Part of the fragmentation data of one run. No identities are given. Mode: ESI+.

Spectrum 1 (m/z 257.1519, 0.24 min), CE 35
# Peak m/z,height
212.0944,100
194.1366,3

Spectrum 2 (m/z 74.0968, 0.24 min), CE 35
# Peak m/z,height
74.0968,100
74.0604,13
74.1122,2

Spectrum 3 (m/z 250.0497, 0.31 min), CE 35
# Peak m/z,height
160.9673,100
91.2873,69
241.3758,53
110.3189,46
54.8081,44
50.3391,43
66.5067,43
70.9258,42
75.4595,41
66.1863,41
69.6497,40
75.6269,39

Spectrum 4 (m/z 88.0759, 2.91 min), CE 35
# Peak m/z,height
72.0812,100
83.1929,11
56.2087,11

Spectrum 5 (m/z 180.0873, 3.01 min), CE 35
# Peak m/z,height
180.0873,100
152.0698,34
74.9580,31
71.0853,27

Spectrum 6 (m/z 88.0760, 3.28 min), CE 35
# Peak m/z,height
72.0812,100

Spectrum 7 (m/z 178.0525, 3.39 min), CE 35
# Peak m/z,height
120.0808,100
141.0752,78
112.8289,75
64.6501,72
79.9090,71
50.8346,64
58.8706,63

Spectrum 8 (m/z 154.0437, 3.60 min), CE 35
# Peak m/z,height
110.0715,100
86.0608,78
128.0708,63
83.0859,41

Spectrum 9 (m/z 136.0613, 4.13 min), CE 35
# Peak m/z,height
136.0614,100
119.0355,1

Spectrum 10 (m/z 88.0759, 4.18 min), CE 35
# Peak m/z,height
72.0812,100
73.1811,10

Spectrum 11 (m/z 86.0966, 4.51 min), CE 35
# Peak m/z,height
86.0967,100
69.0705,25
57.0341,6

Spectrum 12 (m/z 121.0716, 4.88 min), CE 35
# Peak m/z,height
118.0347,100
100.0244,99
61.0402,32
55.0332,18

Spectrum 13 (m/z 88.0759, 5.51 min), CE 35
# Peak m/z,height
72.0811,100
83.9302,14
53.7243,11
69.7354,11

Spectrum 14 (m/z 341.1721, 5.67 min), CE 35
# Peak m/z,height
212.0944,100

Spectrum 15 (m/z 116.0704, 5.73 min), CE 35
# Peak m/z,height
70.0656,100
116.0705,47

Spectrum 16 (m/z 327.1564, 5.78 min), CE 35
# Peak m/z,height
212.0942,100

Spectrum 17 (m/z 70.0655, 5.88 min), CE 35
# Peak m/z,height
70.0656,100
68.0500,1

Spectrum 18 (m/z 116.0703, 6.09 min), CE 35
# Peak m/z,height
70.0656,100
116.0704,43

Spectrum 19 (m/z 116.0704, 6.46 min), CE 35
# Peak m/z,height
70.0656,100
116.0705,48

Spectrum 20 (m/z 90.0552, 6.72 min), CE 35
# Peak m/z,height
90.0551,100
72.0811,84
81.0670,9

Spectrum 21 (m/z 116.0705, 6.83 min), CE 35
# Peak m/z,height
70.0656,100
116.0705,48

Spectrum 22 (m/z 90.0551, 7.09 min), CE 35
# Peak m/z,height
90.0552,100
72.0814,13
66.2861,4
62.2539,4

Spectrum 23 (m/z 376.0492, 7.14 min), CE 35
# Peak m/z,height
126.0216,100

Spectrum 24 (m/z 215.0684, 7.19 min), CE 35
# Peak m/z,height
90.0551,100
126.0216,20

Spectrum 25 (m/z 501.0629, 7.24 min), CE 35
# Peak m/z,height
126.0216,100
251.0358,5

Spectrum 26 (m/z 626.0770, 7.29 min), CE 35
# Peak m/z,height
126.0217,100
251.0358,31

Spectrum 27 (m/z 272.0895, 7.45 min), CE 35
# Peak m/z,height
130.0495,100
147.0759,50
84.0447,16
101.0712,5

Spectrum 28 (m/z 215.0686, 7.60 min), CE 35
# Peak m/z,height
90.0552,100
126.0217,18
84.8896,3
77.1033,3

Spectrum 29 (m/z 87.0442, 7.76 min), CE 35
# Peak m/z,height
87.0443,100
70.0373,28
69.0534,1
69.0340,1

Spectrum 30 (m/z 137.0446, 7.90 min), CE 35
# Peak m/z,height
76.0309,100
75.0277,98
90.0466,98
81.0702,39
119.0441,33
135.0879,33
96.9145,31

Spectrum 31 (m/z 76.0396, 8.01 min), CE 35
# Peak m/z,height
76.0397,100
58.0657,5
54.3164,3
52.8768,3
51.4141,3
60.3266,3

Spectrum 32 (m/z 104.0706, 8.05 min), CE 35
# Peak m/z,height
87.0443,100
86.0604,26
69.0340,19
104.0706,7

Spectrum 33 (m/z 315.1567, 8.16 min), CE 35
# Peak m/z,height
212.0943,100
184.0727,4

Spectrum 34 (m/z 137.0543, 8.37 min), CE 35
# Peak m/z,height
91.0497,100
76.0308,84
96.0445,67
57.9675,26

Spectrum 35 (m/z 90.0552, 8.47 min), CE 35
# Peak m/z,height
72.0812,100
90.0551,14
51.9328,9

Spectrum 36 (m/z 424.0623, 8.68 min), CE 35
# Peak m/z,height
142.0260,100

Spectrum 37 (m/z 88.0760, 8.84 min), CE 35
# Peak m/z,height
72.0814,100
69.2199,13

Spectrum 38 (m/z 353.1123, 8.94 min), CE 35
# Peak m/z,height
212.0943,100

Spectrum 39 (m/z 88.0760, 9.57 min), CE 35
# Peak m/z,height
72.0812,100
76.2812,15
56.5994,14
51.9582,11

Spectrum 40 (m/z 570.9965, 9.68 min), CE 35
# Peak m/z,height
136.0613,100
232.0822,39
316.9061,37
468.0147,34
178.0717,28
376.9056,16
388.0486,12
97.0285,12
250.0925,11
529.9708,11
298.8951,10
214.0714,9
433.9491,8
415.9388,8
450.0034,7
353.9830,6
370.0356,4
335.9737,3

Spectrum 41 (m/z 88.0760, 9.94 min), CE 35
# Peak m/z,height
72.0812,100
73.8144,12
51.3169,10

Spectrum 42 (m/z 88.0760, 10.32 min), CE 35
# Peak m/z,height
72.0813,100
63.8476,13
75.2097,11
74.3025,11
57.4478,10
54.5026,10
51.0667,10

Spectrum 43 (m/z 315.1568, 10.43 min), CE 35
# Peak m/z,height
212.0943,100

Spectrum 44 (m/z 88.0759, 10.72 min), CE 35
# Peak m/z,height
72.0812,100
71.7044,13
68.5568,13
58.5538,12
57.0093,12
60.2188,11

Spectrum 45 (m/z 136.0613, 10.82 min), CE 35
# Peak m/z,height
136.0614,100
91.0547,5
51.9171,3

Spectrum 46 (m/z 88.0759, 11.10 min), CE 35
# Peak m/z,height
72.0812,100
63.8380,12
80.3751,11
59.0368,11
65.1279,11
59.4550,10
58.5457,10

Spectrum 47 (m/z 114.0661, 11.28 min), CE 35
# Peak m/z,height
114.0660,100
96.0808,12

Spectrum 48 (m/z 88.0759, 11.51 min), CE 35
# Peak m/z,height
72.0812,100
73.0848,19
61.9365,15
68.0840,13

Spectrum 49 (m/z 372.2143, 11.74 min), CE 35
# Peak m/z,height
212.0944,100
161.1279,3

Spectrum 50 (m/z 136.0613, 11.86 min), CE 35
# Peak m/z,height
136.0613,100
90.0103,5
54.0528,4
54.0288,4

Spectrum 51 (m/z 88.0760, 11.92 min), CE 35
# Peak m/z,height
72.0813,100
73.0848,23
85.6370,14
70.1239,11
64.7005,11
76.9124,11

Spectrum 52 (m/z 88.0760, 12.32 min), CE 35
# Peak m/z,height
72.0813,100
86.2820,16
81.5264,15
50.9590,13

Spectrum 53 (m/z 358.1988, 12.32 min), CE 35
# Peak m/z,height
212.0944,100

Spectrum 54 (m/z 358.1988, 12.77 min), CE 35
# Peak m/z,height
212.0943,100

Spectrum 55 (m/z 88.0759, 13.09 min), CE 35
# Peak m/z,height
72.0812,100
51.2386,12
51.5065,11
57.3968,11
70.5681,11

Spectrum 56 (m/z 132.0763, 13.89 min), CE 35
# Peak m/z,height
132.0767,100
90.0553,91
86.0969,72
107.0509,25

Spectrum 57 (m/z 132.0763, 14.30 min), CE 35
# Peak m/z,height
90.0551,100
86.0969,72
132.0767,71
86.0604,41

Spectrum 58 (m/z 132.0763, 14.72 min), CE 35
# Peak m/z,height
132.0774,100
90.0558,94
86.0971,71
69.0344,22
50.0178,21

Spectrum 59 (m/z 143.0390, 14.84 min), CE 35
# Peak m/z,height
120.0235,100
97.0078,16
143.0395,4
98.0606,3
102.0130,3
84.0645,2

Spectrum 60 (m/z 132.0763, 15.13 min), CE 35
# Peak m/z,height
86.0968,100
132.0767,99
90.0555,96
86.0603,51
59.9835,33

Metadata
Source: Mus musculus
Acquired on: Thermo Q Exactive Orbitrap
Preparation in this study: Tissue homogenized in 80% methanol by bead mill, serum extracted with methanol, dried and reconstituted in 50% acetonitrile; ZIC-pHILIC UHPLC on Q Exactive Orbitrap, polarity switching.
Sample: treatment: 13C-glucose infusion of dam for 3 hours; time: embryonic day 15; material: fetal brain; health: normal pregnancy (euglycemic); genotype: wild type dam
Project: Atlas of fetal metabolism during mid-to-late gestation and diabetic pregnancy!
